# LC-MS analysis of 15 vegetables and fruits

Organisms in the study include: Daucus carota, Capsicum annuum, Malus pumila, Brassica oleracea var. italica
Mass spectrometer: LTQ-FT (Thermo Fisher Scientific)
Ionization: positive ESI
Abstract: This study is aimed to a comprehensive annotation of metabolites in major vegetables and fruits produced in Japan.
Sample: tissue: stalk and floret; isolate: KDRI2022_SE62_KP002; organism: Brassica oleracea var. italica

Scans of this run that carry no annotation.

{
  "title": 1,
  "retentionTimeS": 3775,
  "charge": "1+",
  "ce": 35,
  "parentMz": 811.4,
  "m_z": [793.4,792.6,790.1,784.4,779.4,767.4,765.8,760.7,757.4,750.3,687.6,647.3,613.7,595.7,588.1,501.3,467.3,425.7],
  "relInt": [100,48,24,18,22,31,20,24,23,21,14,21,30,16,18,14,15,21]
}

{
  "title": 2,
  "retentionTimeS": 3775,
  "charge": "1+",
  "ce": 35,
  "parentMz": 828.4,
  "m_z": [811.4,810.6,783.1,677.4,666.5,649.6,648.8,623.0,620.5,562.8,556.2,545.5,470.2,381.2,349.3,326.1,325.2,307.4],
  "relInt": [61,100,21,17,31,20,13,18,15,16,13,13,20,15,24,42,34,14]
}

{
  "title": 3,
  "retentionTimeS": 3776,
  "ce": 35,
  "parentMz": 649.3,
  "m_z": [632.5,631.4,630.6,629.0,617.3,613.0,595.2,593.1,551.3,529.0,510.4,504.0,495.7,461.0,445.4,367.0,316.8,281.1],
  "relInt": [6,100,32,8,20,27,15,5,31,8,9,7,5,8,7,21,11,6]
}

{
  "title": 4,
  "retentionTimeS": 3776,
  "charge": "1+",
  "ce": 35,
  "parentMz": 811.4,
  "m_z": [794.4,793.2,776.4,758.3,733.6,723.2,722.3,713.5,712.2,689.7,686.7,651.3,632.2,630.3,552.3,471.3,441.8,403.6],
  "relInt": [100,56,46,56,44,36,22,90,56,25,24,62,22,25,32,35,28,57]
}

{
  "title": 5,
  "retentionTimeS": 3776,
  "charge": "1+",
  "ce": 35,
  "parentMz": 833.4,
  "m_z": [672.4,671.4,583.2,510.3,509.2,421.3,407.1,365.2,347.2],
  "relInt": [28,100,5,8,36,2,3,4,6]
}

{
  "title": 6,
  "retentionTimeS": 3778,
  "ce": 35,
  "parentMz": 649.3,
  "m_z": [637.6,632.2,631.3,630.2,613.2,594.1,567.6,551.4,549.8,486.9,439.5,437.2,407.3,367.1,363.4,349.3,339.1,281.1],
  "relInt": [10,5,100,13,14,6,7,25,6,12,7,9,11,19,5,8,8,7]
}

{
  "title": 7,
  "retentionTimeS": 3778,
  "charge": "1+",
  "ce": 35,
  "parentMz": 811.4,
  "m_z": [794.4,793.8,776.2,752.1,750.6,749.3,748.5,739.3,714.7,696.6,680.2,652.4,650.3,632.4,629.1,624.5,585.5,469.8],
  "relInt": [100,61,60,12,17,35,26,14,81,19,19,11,17,17,20,31,19,13]
}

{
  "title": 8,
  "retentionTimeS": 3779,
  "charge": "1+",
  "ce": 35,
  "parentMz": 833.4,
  "m_z": [815.5,672.4,671.4,583.3,510.2,509.3,491.3,407.1,365.1,347.2],
  "relInt": [3,22,100,5,6,37,3,5,4,8]
}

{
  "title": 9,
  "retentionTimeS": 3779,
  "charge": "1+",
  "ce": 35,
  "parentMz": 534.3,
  "m_z": [525.1,516.4,515.8,498.2,287.9],
  "relInt": [5,100,15,7,2]
}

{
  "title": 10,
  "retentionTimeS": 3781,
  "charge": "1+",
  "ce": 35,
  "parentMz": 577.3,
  "m_z": [560.0,559.1,550.2,545.0,541.3,540.6,532.9,523.4,504.9,495.5,491.9,490.1,428.1],
  "relInt": [3,100,2,2,25,2,4,4,3,3,2,2,3]
}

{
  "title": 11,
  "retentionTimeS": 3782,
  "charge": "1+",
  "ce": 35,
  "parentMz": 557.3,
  "m_z": [542.3,541.2,540.5,523.3,505.4,487.3,461.4],
  "relInt": [3,100,19,60,9,2,2]
}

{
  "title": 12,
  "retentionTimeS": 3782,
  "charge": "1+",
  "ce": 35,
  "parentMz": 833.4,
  "m_z": [672.4,671.3,583.2,510.3,509.3,407.2,365.0,347.1],
  "relInt": [33,100,3,6,35,3,6,9]
}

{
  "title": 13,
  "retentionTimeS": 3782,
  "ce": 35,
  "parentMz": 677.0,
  "m_z": [659.3,658.3,646.6,640.3,632.2,617.4,578.2,569.8,533.0,519.7,514.2,478.0,421.5,415.0,352.2,299.2,265.3,229.0],
  "relInt": [72,100,12,28,18,19,24,11,11,10,24,10,12,7,8,19,10,8]
}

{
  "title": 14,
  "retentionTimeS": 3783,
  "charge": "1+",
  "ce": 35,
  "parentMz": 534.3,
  "m_z": [525.1,524.0,516.3,499.3,498.5,490.4,474.7,444.4,408.0,335.4],
  "relInt": [5,3,100,3,5,4,3,2,2,3]
}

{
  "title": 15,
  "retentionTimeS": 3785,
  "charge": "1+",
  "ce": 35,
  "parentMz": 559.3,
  "m_z": [541.2,523.4,522.8,505.3],
  "relInt": [100,46,4,10]
}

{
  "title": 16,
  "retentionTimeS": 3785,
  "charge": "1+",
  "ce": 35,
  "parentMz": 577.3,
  "m_z": [566.5,561.5,559.3,558.6,547.5,542.0,541.3,533.6,523.3,505.5,496.3,493.3,480.2,472.2,361.2,353.2,319.2,273.2],
  "relInt": [3,2,100,24,2,5,24,4,11,3,8,3,3,3,3,3,3,5]
}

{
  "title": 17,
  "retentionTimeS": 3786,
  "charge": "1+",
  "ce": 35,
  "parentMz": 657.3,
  "m_z": [640.4,639.2,598.5,559.2,511.3,495.3,493.5,477.4,454.3,438.3,437.3,421.4,291.2,275.2,220.1,219.1,204.1,203.1],
  "relInt": [13,27,4,5,100,51,45,6,8,8,22,8,35,60,19,14,28,6]
}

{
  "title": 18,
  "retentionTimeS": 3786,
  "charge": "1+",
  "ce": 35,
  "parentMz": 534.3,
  "m_z": [516.3,512.9,502.3,498.2,488.1,463.2,450.2,444.0],
  "relInt": [100,3,3,10,2,3,3,2]
}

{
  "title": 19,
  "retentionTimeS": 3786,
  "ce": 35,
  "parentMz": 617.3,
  "m_z": [600.4,599.3,581.3,576.4,575.4,574.4,573.4,559.3,557.3,537.5,530.3,529.3,519.4,486.3,485.4,454.6,441.2],
  "relInt": [8,100,5,2,8,12,75,6,7,2,3,13,3,2,6,3,4]
}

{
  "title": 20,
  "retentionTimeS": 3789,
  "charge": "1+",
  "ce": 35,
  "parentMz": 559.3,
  "m_z": [542.0,541.2,523.2,505.4],
  "relInt": [3,100,48,12]
}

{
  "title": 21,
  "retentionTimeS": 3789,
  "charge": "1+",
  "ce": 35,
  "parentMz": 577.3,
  "m_z": [568.7,565.2,560.0,559.2,547.2,546.1,544.9,542.3,541.2,538.7,534.6,533.5,531.3,527.1,523.1,491.6,486.8,461.3],
  "relInt": [6,4,4,100,5,4,6,3,24,3,4,3,3,3,12,4,3,3]
}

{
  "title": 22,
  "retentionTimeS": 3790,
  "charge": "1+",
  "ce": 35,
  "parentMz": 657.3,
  "m_z": [640.3,639.2,623.1,560.1,511.3,496.1,495.2,493.3,477.3,454.3,437.3,367.1,291.2,275.2,220.1,219.1,204.1,203.0],
  "relInt": [18,26,4,4,100,4,49,64,7,9,15,4,40,61,21,12,27,4]
}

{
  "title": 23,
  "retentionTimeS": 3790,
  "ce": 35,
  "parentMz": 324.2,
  "m_z": [268.1,212.0],
  "relInt": [100,4]
}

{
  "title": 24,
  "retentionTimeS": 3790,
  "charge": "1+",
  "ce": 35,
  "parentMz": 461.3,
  "m_z": [461.3,452.2,446.5,443.2,438.7,433.4,431.9,420.0,415.2,412.9,398.4,384.2,380.0,335.1,330.9,317.5,307.1,166.1],
  "relInt": [7,24,7,100,9,22,9,7,17,6,6,8,13,17,6,12,8,10]
}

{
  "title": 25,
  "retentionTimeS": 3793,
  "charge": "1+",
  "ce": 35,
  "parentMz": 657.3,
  "m_z": [640.5,639.4,638.7,621.3,511.3,495.3,493.4,477.4,454.4,438.1,437.3,421.2,291.1,275.1,220.1,219.1,204.1,202.9],
  "relInt": [17,32,7,5,100,40,64,7,9,4,13,5,41,68,15,10,34,7]
}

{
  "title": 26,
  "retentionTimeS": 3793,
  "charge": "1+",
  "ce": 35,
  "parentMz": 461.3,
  "m_z": [460.9,451.8,447.6,443.2,419.5,386.0,371.3,363.2,361.4,356.9,335.3,323.3,307.3,299.5,261.2,243.2,233.4,184.0],
  "relInt": [7,38,29,100,8,11,7,11,7,6,18,12,8,10,20,8,11,10]
}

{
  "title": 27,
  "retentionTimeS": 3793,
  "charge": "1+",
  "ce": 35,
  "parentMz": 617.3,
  "m_z": [600.5,599.3,582.5,581.3,576.4,575.3,574.4,573.3,559.5,558.4,557.0,531.2,530.4,529.3,519.7,486.3,485.4,441.3],
  "relInt": [5,100,2,7,2,3,16,70,5,3,6,3,4,13,2,3,6,3]
}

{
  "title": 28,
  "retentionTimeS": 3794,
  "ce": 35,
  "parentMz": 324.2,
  "m_z": [268.1,211.9],
  "relInt": [100,3]
}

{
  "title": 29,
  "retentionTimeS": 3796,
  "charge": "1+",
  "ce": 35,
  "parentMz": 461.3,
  "m_z": [452.8,452.0,448.6,444.3,443.2,425.3,403.4,401.2,398.5,396.2,389.0,379.7,357.1,335.1,313.0,308.1,255.2,209.0],
  "relInt": [30,17,16,19,100,23,24,15,13,15,32,34,14,23,18,17,24,17]
}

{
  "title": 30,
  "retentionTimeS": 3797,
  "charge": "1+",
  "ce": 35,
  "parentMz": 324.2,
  "m_z": [268.1,212.1],
  "relInt": [100,3]
}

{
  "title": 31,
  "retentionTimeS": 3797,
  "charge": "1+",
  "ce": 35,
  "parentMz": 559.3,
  "m_z": [543.3,542.3,541.3,538.0,524.4,523.2,519.7,515.4,506.4,505.4,479.3,452.5,269.2],
  "relInt": [2,100,46,4,57,19,3,3,10,9,5,4,2]
}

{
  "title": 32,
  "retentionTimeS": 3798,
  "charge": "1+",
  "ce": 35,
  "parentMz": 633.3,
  "m_z": [619.2,616.0,615.2,597.3,596.3,590.3,589.4,575.4,574.3,535.5,517.3,501.3,445.4,417.6,391.3,377.3,351.1,333.3],
  "relInt": [3,2,100,8,2,3,14,4,3,2,3,2,2,4,2,4,14,12]
}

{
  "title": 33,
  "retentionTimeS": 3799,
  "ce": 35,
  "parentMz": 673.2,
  "m_z": [660.7,656.4,655.3,654.4,646.6,637.3,631.5,613.4,559.4,527.4,511.3,509.1,469.5,393.3,349.5,291.0,220.1,219.1],
  "relInt": [19,36,88,23,19,42,20,19,29,97,100,22,19,20,27,45,34,23]
}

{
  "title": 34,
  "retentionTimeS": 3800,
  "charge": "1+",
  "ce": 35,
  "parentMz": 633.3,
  "m_z": [616.2,615.3,601.1,597.5,591.5,589.4,574.7,554.8,535.3,531.3,491.3,456.9,377.4,355.3,351.1,347.0,333.3,265.2],
  "relInt": [5,100,2,4,5,16,4,4,6,2,3,2,2,3,8,2,8,4]
}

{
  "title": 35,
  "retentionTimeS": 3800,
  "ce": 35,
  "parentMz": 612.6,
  "m_z": [604.4,594.4,577.2,576.4,566.2,559.1,541.4,531.9,527.8,480.5,465.0,453.4,441.4,436.2,425.3,423.5,413.2,351.2],
  "relInt": [8,100,31,24,17,26,16,9,11,9,8,11,17,10,8,10,23,8]
}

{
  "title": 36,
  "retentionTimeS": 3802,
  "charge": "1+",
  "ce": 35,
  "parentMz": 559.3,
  "m_z": [543.0,542.3,541.2,524.5,523.8,506.3,505.4,488.5,487.5,479.8,479.0,474.4,465.4,368.5],
  "relInt": [3,100,27,31,25,17,2,4,3,3,2,3,3,2]
}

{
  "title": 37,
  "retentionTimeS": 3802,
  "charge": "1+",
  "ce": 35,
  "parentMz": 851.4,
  "m_z": [832.8,689.4,688.7,671.3],
  "relInt": [2,100,8,10]
}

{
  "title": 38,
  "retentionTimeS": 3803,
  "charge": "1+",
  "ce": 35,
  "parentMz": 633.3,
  "m_z": [616.0,615.2,605.5,597.2,592.3,591.1,590.2,589.3,579.4,573.0,535.4,469.2,351.2,333.2],
  "relInt": [4,100,5,8,3,4,4,18,3,3,7,3,10,9]
}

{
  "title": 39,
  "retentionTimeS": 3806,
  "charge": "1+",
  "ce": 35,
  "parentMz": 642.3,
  "m_z": [642.4,611.3,610.3,583.4,557.3,556.3,555.4,554.4,525.3,524.3,523.2,498.4,497.3,496.3,495.3,483.3,482.3,468.4],
  "relInt": [8,19,41,5,5,13,16,6,41,100,7,12,44,53,17,10,27,6]
}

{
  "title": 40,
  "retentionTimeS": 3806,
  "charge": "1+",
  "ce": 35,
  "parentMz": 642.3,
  "m_z": [642.3,625.3,612.4,611.3,610.4,557.3,556.2,555.2,526.2,525.3,524.2,499.3,498.3,497.3,496.3,484.4,483.3,482.2],
  "relInt": [31,8,24,41,13,13,24,13,61,100,51,21,60,70,43,11,28,10]
}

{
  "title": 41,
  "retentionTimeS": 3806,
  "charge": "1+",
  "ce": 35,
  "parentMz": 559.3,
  "m_z": [542.2,541.4,524.4,523.3,516.6,515.1,514.1,506.4,488.4,479.1,470.4,461.3,431.2,384.4,359.4,291.1,273.0],
  "relInt": [100,32,53,14,2,2,5,10,3,3,4,2,2,3,5,3,2]
}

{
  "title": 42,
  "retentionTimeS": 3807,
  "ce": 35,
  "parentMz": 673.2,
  "m_z": [655.4,654.7,641.4,638.7,637.4,629.2,627.2,624.7,619.6,575.2,574.2,527.6,514.3,511.2,509.3,451.2,291.2,220.1],
  "relInt": [100,44,39,14,38,18,24,13,14,28,23,55,24,41,39,17,71,29]
}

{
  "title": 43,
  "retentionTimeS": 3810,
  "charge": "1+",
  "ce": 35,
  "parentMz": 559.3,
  "m_z": [541.3,523.4,522.8,514.3,505.3,487.4],
  "relInt": [100,50,3,2,14,2]
}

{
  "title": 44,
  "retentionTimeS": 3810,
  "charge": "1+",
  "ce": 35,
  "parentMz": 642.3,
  "m_z": [642.2,627.3,611.4,610.3,584.3,556.2,555.2,554.5,540.3,525.2,524.2,498.3,497.3,496.3,495.4,483.3,482.2,468.3],
  "relInt": [7,3,18,34,4,11,11,6,3,40,100,10,47,46,18,7,22,8]
}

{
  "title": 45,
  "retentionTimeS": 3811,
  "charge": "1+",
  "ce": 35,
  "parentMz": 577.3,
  "m_z": [568.6,566.6,564.9,559.2,558.6,556.9,542.1,541.4,531.9,523.5,519.4,505.2,479.4,461.6,431.2,420.3,362.2,325.0],
  "relInt": [6,4,7,100,14,3,3,21,2,6,3,2,4,3,2,6,3,3]
}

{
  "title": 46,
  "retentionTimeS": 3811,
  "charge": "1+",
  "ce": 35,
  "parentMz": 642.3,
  "m_z": [642.3,612.4,611.3,610.3,557.2,556.2,555.4,526.2,525.3,524.4,499.3,498.3,497.3,496.2,495.2,484.3,483.3,482.2],
  "relInt": [35,18,43,16,11,19,15,53,100,81,16,73,87,46,12,17,29,15]
}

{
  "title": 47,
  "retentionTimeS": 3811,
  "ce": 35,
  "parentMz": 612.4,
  "m_z": [603.9,594.1,584.9,581.3,576.4,567.3,563.2,558.6,554.4,553.0,531.3,514.4,506.4,498.3,414.9,340.2,286.9,267.2],
  "relInt": [23,100,47,23,52,14,19,14,16,13,33,43,25,13,12,16,17,17]
}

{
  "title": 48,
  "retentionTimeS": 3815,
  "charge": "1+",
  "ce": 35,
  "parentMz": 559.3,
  "m_z": [541.3,540.7,523.3,505.3,487.3],
  "relInt": [100,8,52,15,5]
}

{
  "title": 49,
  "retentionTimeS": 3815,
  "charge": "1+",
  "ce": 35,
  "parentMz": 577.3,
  "m_z": [564.6,560.4,559.4,558.8,556.7,549.7,545.1,541.2,523.2,519.2,518.1,495.9,473.4,456.0,415.1,374.5,269.0,216.1],
  "relInt": [6,3,100,33,3,4,4,29,18,4,5,5,4,3,3,2,4,3]
}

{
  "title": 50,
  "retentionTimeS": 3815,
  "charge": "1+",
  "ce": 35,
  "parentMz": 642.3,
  "m_z": [642.2,611.3,610.3,556.3,555.3,554.3,527.3,525.2,524.3,523.2,509.3,498.3,497.2,496.3,495.2,483.3,482.3,468.3],
  "relInt": [10,16,35,13,13,6,3,48,100,12,5,14,57,57,21,11,28,5]
}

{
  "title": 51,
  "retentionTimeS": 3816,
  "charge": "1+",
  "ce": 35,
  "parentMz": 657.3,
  "m_z": [640.5,639.4,638.6,629.4,628.3,511.3,495.5,494.8,493.3,477.3,437.4,292.2,291.2,275.2,220.1,219.0,204.1,203.1],
  "relInt": [22,18,6,10,8,100,46,14,66,5,11,5,34,68,20,10,30,9]
}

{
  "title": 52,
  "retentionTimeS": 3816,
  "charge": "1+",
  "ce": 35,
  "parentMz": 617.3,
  "m_z": [600.4,599.4,581.2,575.4,574.3,573.3,560.4,559.3,557.4,543.3,531.5,530.4,529.4,519.3,485.2],
  "relInt": [6,100,6,3,12,65,2,8,4,3,3,2,19,2,11]
}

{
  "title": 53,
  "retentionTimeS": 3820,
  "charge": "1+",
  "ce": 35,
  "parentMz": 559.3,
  "m_z": [541.3,540.6,523.3,505.4,487.3],
  "relInt": [100,12,58,13,2]
}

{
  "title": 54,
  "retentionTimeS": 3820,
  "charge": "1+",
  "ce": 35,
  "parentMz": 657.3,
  "m_z": [640.3,639.5,638.8,629.4,628.3,512.3,511.3,495.4,494.8,493.4,477.4,437.1,291.2,275.1,220.1,219.1,204.1,203.1],
  "relInt": [16,19,4,5,4,10,100,28,12,49,6,12,36,48,13,11,35,8]
}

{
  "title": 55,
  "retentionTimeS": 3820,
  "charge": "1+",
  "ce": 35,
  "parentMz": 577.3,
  "m_z": [568.6,562.4,559.4,558.8,550.2,541.3,523.2,496.0,493.6,479.4,474.4,454.1,444.3,423.5,363.3,353.4,274.2,273.0],
  "relInt": [9,5,100,37,7,30,26,4,7,14,6,5,5,5,4,5,7,4]
}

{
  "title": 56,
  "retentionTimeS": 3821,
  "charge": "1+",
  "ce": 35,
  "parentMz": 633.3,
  "m_z": [616.5,615.4,614.6,606.0,600.7,591.4,589.3,575.4,573.4,545.3,535.3,490.3,351.3],
  "relInt": [2,100,8,3,3,3,18,6,3,3,8,3,3]
}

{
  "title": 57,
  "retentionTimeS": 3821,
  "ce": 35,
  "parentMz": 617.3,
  "m_z": [600.4,599.3,581.2,575.6,574.4,573.3,559.1,557.4,531.5,530.4,529.3,519.5,485.4],
  "relInt": [5,100,6,3,14,89,5,4,2,4,25,2,10]
}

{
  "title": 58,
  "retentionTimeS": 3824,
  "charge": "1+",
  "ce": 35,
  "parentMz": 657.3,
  "m_z": [640.4,639.4,598.5,512.2,511.3,495.3,493.4,477.3,454.2,438.4,437.4,421.2,291.1,275.1,220.1,219.1,204.2,203.3],
  "relInt": [20,25,4,4,100,47,55,7,4,5,14,4,40,60,17,11,16,8]
}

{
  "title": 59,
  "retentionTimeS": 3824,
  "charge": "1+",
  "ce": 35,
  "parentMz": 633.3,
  "m_z": [616.2,615.2,605.7,601.1,597.4,591.4,589.3,579.5,575.4,559.3,553.3,545.4,535.3,522.7,517.3,501.2,355.0,351.4],
  "relInt": [2,100,6,3,5,7,17,4,6,3,2,2,3,3,5,2,2,3]
}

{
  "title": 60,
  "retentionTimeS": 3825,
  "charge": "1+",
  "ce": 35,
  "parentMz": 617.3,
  "m_z": [600.4,599.4,582.5,581.4,575.4,574.4,573.3,559.5,557.6,543.4,529.4,519.3,485.3],
  "relInt": [6,100,2,10,4,17,92,6,3,2,22,5,12]
}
